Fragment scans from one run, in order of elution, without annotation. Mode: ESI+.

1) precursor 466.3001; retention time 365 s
strong (>30%): 448.2708 449.3451 408.2870 419.4249
medium (5-30%): 406.3023 392.3728 393.3505 434.2730 421.3909 403.3185

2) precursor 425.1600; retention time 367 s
strong (>30%): 408.2603
medium (5-30%): 407.2807 390.3104 365.2424 351.3045
weak (<5%): 367.2162 293.1930 393.2316 379.2884 233.1173

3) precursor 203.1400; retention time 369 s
strong (>30%): 155.1034 74.0690
medium (5-30%): 185.1468 143.1359 170.0735 112.1324 140.0749 175.1733 161.1324 147.1469

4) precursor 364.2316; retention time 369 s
strong (>30%): 346.2491 140.1435
medium (5-30%): 292.2020
weak (<5%): 263.1755 272.1752 280.1661 304.2036 203.1393 328.2390 164.1068

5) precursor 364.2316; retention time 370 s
strong (>30%): 346.3282
medium (5-30%): 88.1075 347.2298 292.2454 140.1036
weak (<5%): 280.2029 306.2943 332.2805 329.2578 304.2934

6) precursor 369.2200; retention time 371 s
strong (>30%): 351.2348 337.2348 309.2167 295.1733 352.2044
medium (5-30%): 311.2115 237.1643 323.2180 253.2436 123.0633

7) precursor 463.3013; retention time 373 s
strong (>30%): 446.2016 445.3586 369.2750 405.2975 387.3088 157.0005
medium (5-30%): 403.2500 353.3065 431.2196 386.3997

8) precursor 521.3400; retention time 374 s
strong (>30%): 445.3420 463.3614 215.1301 489.4017 503.3500 339.2934
medium (5-30%): 181.1338 504.3574 462.7112 427.3810

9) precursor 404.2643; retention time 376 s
strong (>30%): 388.1815 387.2479 360.2135
medium (5-30%): 373.2093 347.2731 329.1100 345.2335 359.4291 369.2255 370.2199

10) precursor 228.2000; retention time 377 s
strong (>30%): 211.1736 193.2185 175.1421
medium (5-30%): 210.2205 211.8591
weak (<5%): 200.1935 109.0789 170.1647 97.1324 175.8441

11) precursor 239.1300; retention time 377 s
strong (>30%): 221.1662
medium (5-30%): 163.0930 203.1541 181.0581 193.1140 220.2786 123.0586 222.1082 165.1158 133.1389

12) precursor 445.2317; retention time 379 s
strong (>30%): 429.1535
medium (5-30%): 427.3664 329.2409 295.2689 413.2802 255.2344 428.3596 385.2297 371.2072 239.1595

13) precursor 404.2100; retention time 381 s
strong (>30%): 99.0437 97.0648 115.0754 123.0808 113.0599 382.0075 149.0588 386.2414 127.9365 366.6736

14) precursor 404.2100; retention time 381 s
strong (>30%): 387.2495
medium (5-30%): 386.3102 369.3006
weak (<5%): 359.2855 372.2159 330.2846 385.2153 302.1505 344.2726 125.1042

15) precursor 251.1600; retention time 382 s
strong (>30%): 233.1536 123.0604
medium (5-30%): 215.1055 191.1287 209.1079 205.1608 234.1185 187.1246 175.1258 195.1035

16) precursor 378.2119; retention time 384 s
strong (>30%): 360.2368 292.1658
medium (5-30%): 239.1716 361.2606 266.1806 102.0842 248.1905 140.0588 304.2373 99.0395

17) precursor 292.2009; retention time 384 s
strong (>30%): 274.2376 275.2320 209.1497
medium (5-30%): 260.2262 164.1768 273.2383 234.2597 232.2127 257.2072 248.2196

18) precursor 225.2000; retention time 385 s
strong (>30%): 155.0975 208.1421 207.1179
medium (5-30%): 193.0735 189.0825 179.0993 197.1901 168.9846 151.0422 165.0766

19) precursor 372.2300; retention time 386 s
strong (>30%): 288.1846 354.1921 355.1982
medium (5-30%): 327.1648 289.1547 337.3282
weak (<5%): 356.1334 270.2167 309.1820 340.2549

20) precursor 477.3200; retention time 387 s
strong (>30%): 459.2607 460.3234 419.2589 365.2733 445.2117
medium (5-30%): 442.4001 403.2340 417.2313 447.4069 338.3543

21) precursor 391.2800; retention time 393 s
strong (>30%): 149.0235
medium (5-30%): 307.2137 289.2013 105.0697 106.8983 167.0332 123.0808
weak (<5%): 383.7630 151.1857 242.1132

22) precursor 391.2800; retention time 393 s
strong (>30%): 373.2426 279.0827 148.9839
medium (5-30%): 374.2887 113.0536 333.2500 289.2418 359.2501 167.0289 355.2820

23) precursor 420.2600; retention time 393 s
strong (>30%): 318.2001 123.0804 99.0443 97.0652 292.2011 101.0594
medium (5-30%): 113.0600 392.2761 144.1389 344.2331

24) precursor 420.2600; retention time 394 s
strong (>30%): 318.2139 403.3367 402.3380 392.2916 385.0833
medium (5-30%): 317.1901 344.2598 388.3000 292.2747 360.2548

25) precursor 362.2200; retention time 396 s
strong (>30%): 344.2571 345.2050
medium (5-30%): 169.1984 99.0200 279.1907 157.0340 97.0886 327.3143 330.2654 113.0597

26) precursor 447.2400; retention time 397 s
strong (>30%): 431.1800 429.2858 289.0989 388.2090 387.3444 415.1823
medium (5-30%): 430.2390 402.3752 389.3172 400.3066

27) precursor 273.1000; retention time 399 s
strong (>30%): 213.0161 255.1574
medium (5-30%): 203.0213 245.1426 256.2283 215.1037 231.0904 213.7619 227.2093
weak (<5%): 241.0548

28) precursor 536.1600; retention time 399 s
strong (>30%): 299.0622 281.0516 415.0372 149.0451
medium (5-30%): 359.0292 167.0557 344.9769 221.0843 223.0638 503.1077

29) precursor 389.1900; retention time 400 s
strong (>30%): 105.0700 333.1919 106.0734
medium (5-30%): 389.1871 107.0768

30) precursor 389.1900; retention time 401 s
strong (>30%): 333.1778 105.0057 371.2839 283.0834 106.0313
medium (5-30%): 282.1224 265.1056 127.0156 372.3303 107.0394

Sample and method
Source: Homo sapiens
Mass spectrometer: LTQ Orbitrap Velos
Treatment: icMERS-CoV infection
Material: primary lung fibroblasts
Method: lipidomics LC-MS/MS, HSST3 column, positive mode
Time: 24 h
Project: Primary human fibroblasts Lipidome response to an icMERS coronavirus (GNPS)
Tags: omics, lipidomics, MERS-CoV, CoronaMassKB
